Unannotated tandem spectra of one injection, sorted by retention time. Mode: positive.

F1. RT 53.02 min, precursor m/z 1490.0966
mz_values = { 732.6165,733.6114,746.6050,756.5822,757.7534,758.5879,759.3387,771.8716,772.6160,784.6208,817.6919,843.7645,915.6797,941.6155,1431.1317 };
intensity_values = { 97,5,14,4,7,100,2,1,12,1,1,1,7,6,5 };

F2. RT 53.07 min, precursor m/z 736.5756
mz_values = { 184.0082,184.9843,185.9813,187.0002,482.4453,483.5070,553.4988,677.5065,718.5977 };
intensity_values = { 100,11,11,3,3,4,1,3,4 };

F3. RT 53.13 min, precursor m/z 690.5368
mz_values = { 184.0494,342.3685,345.2706,349.3457,351.1452,426.2832,520.9008,630.5081,634.7245 };
intensity_values = { 100,8,6,3,3,8,4,15,10 };

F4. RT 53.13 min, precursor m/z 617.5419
mz_values = { 91.0531,93.0686,95.0843,97.0635,97.0999,105.0685,107.0841,109.0997,111.1153,119.0840,121.0994,123.1151,133.0993,135.1147,137.1304,147.1145,149.1304,161.1301,175.1458,341.3007,395.3112,617.5366 };
intensity_values = { 10,19,100,16,26,7,18,61,14,12,26,31,17,16,10,9,7,15,6,51,6,8 };

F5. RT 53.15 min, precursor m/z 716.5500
mz_values = { 184.0596,398.8892,464.6819,573.9043,655.0406,672.4563,675.3444,697.7893,698.7333,699.6617 };
intensity_values = { 100,1,1,1,1,1,2,2,5,2 };

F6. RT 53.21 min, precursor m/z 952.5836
mz_values = { 342.1371,356.1066,371.3077,466.4435,471.8860,499.5646,568.3281,605.5951,610.6631,614.6327,629.7201,688.5813,692.7301,744.6947,758.5226,790.4971,894.7498,909.2996,909.9557,920.6289,934.6287,935.6599 };
intensity_values = { 19,42,34,30,22,23,14,27,71,16,19,16,49,27,67,15,33,21,23,34,100,62 };

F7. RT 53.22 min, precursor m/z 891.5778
mz_values = { 282.9782,284.1915,606.6284,609.4116,627.3010,631.7648,649.8700,651.6930,704.7955,759.9532,780.4961,794.0781,806.8291,813.6162,828.9277,831.6179,836.6672,856.7461,872.8158,873.8047,875.1572,876.9843 };
intensity_values = { 29,16,11,12,12,20,14,11,18,14,18,15,22,11,15,46,17,13,43,100,23,24 };

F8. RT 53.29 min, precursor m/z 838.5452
mz_values = { 184.1694,262.2124,524.2952,553.1966,572.3746,594.6024,603.6281,633.5875,651.5961,653.6373,655.4200,679.7211,701.5148,723.7362,740.8843,750.7369,758.6011,779.4747,780.6697,791.5170,819.7788,820.9257 };
intensity_values = { 11,11,6,8,10,17,18,7,6,100,24,8,7,30,22,13,8,76,42,6,12,22 };

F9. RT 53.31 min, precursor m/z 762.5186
mz_values = { 124.9976,184.0705,185.0740,186.0748,187.0788 };
intensity_values = { 2,100,27,24,4 };

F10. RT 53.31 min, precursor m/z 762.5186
mz_values = { 184.0415,184.9902,186.0735,187.0959,480.4329,504.4132,506.3757,508.4938,522.7595,577.5592,578.9261,621.6279,664.5366,703.5789,719.6093,744.6720 };
intensity_values = { 85,28,20,5,1,2,1,2,2,100,2,9,3,17,6,3 };

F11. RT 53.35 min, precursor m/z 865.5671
mz_values = { 282.1730,423.3772,479.7237,544.9553,576.9397,579.5716,581.5284,584.6425,586.3293,609.6264,631.3858,680.6697,780.8114,782.6113,804.3146,805.3732,806.5472,809.6279,824.1003,847.8462,848.7161,855.1407 };
intensity_values = { 8,9,9,8,12,12,10,13,10,20,16,28,100,9,16,9,36,18,9,34,12,16 };

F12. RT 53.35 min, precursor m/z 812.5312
mz_values = { 95.0846,105.0684,109.0999,120.9647,124.9978,146.9796,184.0705,185.0735,203.1767,207.9950,247.2693,283.9271,320.9254,341.2998,416.7152,519.5507,603.5222,605.5328,627.5227,629.4730,714.4584,753.4612 };
intensity_values = { 2,2,2,2,3,3,100,3,2,12,1,1,1,11,1,1,1,4,11,2,3,1 };

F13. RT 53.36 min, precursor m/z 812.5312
mz_values = { 184.1534,185.0297,207.8624,262.0812,449.4191,520.4612,604.6012,627.8152,684.9813,714.6050,715.5480,716.4368,725.4510,726.3704,752.7961,753.6282,754.3662,764.7136,768.6213,794.6621,795.7428,800.4510 };
intensity_values = { 81,32,45,20,19,18,21,24,18,100,15,24,16,18,30,86,41,21,18,23,32,14 };

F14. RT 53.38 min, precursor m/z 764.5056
mz_values = { 183.9998,262.2840,456.3523,479.3861,480.4008,482.4301,504.4402,505.6177,524.4035,529.4473,581.9056,584.6865,623.5523,636.5389,640.3859,666.5750,703.8734,704.4891,705.6261,721.4822,733.2915,746.7069 };
intensity_values = { 74,1,1,2,2,1,3,1,5,2,1,2,100,2,2,12,1,4,7,2,2,1 };

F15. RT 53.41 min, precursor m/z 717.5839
mz_values = { 166.1844,184.0218,185.2255,386.7451,511.3890,549.7078,591.2448,616.6208,621.6577,659.6881,675.3308,700.6136,715.3107 };
intensity_values = { 16,100,10,11,7,5,13,5,13,7,4,47,11 };

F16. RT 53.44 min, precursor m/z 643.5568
mz_values = { 91.0531,93.0687,95.0843,97.0999,99.0791,105.0685,107.0841,109.0998,111.1153,119.0840,121.0995,123.1152,131.0837,133.0993,135.1149,137.1304,145.0989,147.1149,149.1303,159.1145,173.1300,191.1767 };
intensity_values = { 35,89,100,26,6,25,57,60,12,17,55,29,14,14,32,8,11,8,11,8,8,13 };

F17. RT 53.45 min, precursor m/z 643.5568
mz_values = { 145.0810,159.1263,173.0624,187.1521,189.1147,191.1140,217.1569,243.2182,249.2137,267.2638,275.1999,285.2150,303.1950,323.3301,341.2693,345.3183,353.2843,359.2635,551.5291,569.6226,587.6313,625.6123 };
intensity_values = { 7,5,9,7,5,14,5,7,6,14,8,30,15,6,71,7,6,100,6,7,6,6 };

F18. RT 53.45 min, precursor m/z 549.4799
mz_values = { 93.0687,95.0843,97.1000,107.0841,109.0998,111.1153,121.0995,123.1152,135.1149,137.1306,149.1303,151.1461,153.1249,163.1458,211.2025,219.2074,221.2248,237.2179,239.2330,247.2379,265.2485,549.4799 };
intensity_values = { 7,48,24,6,34,10,24,21,23,12,9,4,3,4,5,8,2,14,10,2,6,100 };

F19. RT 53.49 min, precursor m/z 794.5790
mz_values = { 184.0329,185.0471,186.2353,238.1227,286.2042,294.3282,302.2118,463.9886,526.2950,539.3458,541.0931,558.3477,563.6688,611.5430,614.9165,616.5934,636.6205,658.5229,678.7372,696.4398,735.6683,750.6974 };
intensity_values = { 34,18,15,18,15,19,27,10,29,22,19,15,12,100,19,11,11,10,16,11,35,19 };

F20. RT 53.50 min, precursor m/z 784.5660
mz_values = { 183.9964,185.0362,186.0802,208.0195,478.4275,522.4902,527.3428,528.4367,584.4409,598.6099,601.5286,724.5863,725.5759 };
intensity_values = { 100,20,10,3,1,2,3,2,2,1,1,1,14 };

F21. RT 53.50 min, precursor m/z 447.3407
mz_values = { 85.0369,99.1124,141.1379,184.1792,209.2075,288.2042,289.1143,293.3572,307.1168,336.1653,349.2802,351.4068,361.2739,406.3023,409.7383,411.8333,429.4505,431.2487 };
intensity_values = { 6,3,54,5,5,2,67,7,17,7,5,5,21,3,12,5,24,100 };

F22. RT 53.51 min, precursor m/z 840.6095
mz_values = { 184.0311,341.1732,449.5370,476.4148,504.4435,538.1814,558.3019,586.3624,627.6846,655.7668,657.5522,668.5499,699.5677,739.6855,742.8136,753.8009,755.7432,780.5712,781.4690,794.4858,822.7688,840.6000 };
intensity_values = { 26,10,10,50,50,13,41,19,49,27,11,20,27,15,27,9,11,100,60,11,72,39 };

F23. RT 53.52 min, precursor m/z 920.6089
mz_values = { 287.1084,293.1998,311.1035,561.5311,596.6426,605.3320,648.3867,699.7899,721.5912,735.6737,737.5957,780.0702,788.8097,844.7649,856.9991,859.6401,860.7238,879.3352,884.7593,890.0924,902.7417,903.6879 };
intensity_values = { 47,25,35,42,67,34,27,31,87,74,53,39,48,43,30,62,33,53,54,78,100,96 };

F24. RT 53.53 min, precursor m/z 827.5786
mz_values = { 106.8777,109.9915,184.0704,185.0744,221.0654,599.3652,604.9427,683.2780,701.2751,716.5600,717.0558 };
intensity_values = { 4,3,100,12,14,5,3,5,4,4,5 };

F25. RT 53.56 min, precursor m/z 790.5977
mz_values = { 184.1038,305.1860,352.4335,433.1251,506.5244,524.3967,530.5060,610.7542,692.7413,731.8025,774.4379 };
intensity_values = { 100,10,14,5,17,15,23,30,29,18,27 };

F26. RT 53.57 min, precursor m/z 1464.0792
mz_values = { 705.7701,706.5970,707.5343,720.6225,721.6434,732.6064,733.5945,746.5951,747.7148,758.5989,759.6127,760.6624,772.6675,773.6627,817.6934,915.6754,916.6609,941.6385,942.7139,1405.0765,1406.1533 };
intensity_values = { 3,15,7,1,1,100,46,15,8,17,10,1,2,1,1,6,3,2,3,2,3 };

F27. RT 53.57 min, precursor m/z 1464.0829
mz_values = { 704.6434,705.6390,706.6301,720.5859,732.6270,733.5226,746.6978,758.6391,759.6425,772.7478,915.6849,941.7275,942.8135,1405.1597 };
intensity_values = { 2,7,16,3,100,2,14,25,7,3,6,6,3,4 };

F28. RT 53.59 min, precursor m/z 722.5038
mz_values = { 91.0531,93.0687,95.0843,105.0685,107.0841,109.0998,117.0683,119.0839,121.0995,124.9981,129.0529,131.0838,133.0993,145.0991,147.1147,159.1145,184.0705,185.0742,186.0748,266.2804,359.2531,364.2563 };
intensity_values = { 19,20,16,15,13,6,12,18,10,6,13,18,11,11,6,8,100,20,6,34,15,14 };

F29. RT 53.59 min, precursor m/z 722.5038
mz_values = { 184.0153,185.0563,186.0829,266.2714,359.3429,362.2804,364.2713,365.1024,511.5137,575.4613,597.5328,598.5117,616.0554,662.5548,664.6825,704.5527,705.6096 };
intensity_values = { 42,11,3,2,38,8,100,4,1,2,16,45,2,1,1,42,7 };

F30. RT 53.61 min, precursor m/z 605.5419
mz_values = { 93.0686,95.0843,97.0999,107.0840,109.0997,111.1153,113.0946,121.0995,123.1151,125.1304,135.1148,137.1304,149.1303,151.1458,163.1459,165.1614,177.1610,247.2383,249.2539,265.2487,267.2643,605.5412 };
intensity_values = { 3,48,25,4,35,13,2,13,16,2,12,7,7,6,4,4,2,8,2,20,7,100 };

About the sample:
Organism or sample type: Homo sapiens
Instrument: LTQ Orbitrap Velos
Run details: treatment: mock infection; extract: MPLEx chloroform/methanol, organic phase (lipids); material: cultured lung cells, lipid extract; method: lipidomics LC-MS/MS, positive mode, C18 column, LTQ Orbitrap Velos; strain: Calu-3; time: 0 h
Dataset: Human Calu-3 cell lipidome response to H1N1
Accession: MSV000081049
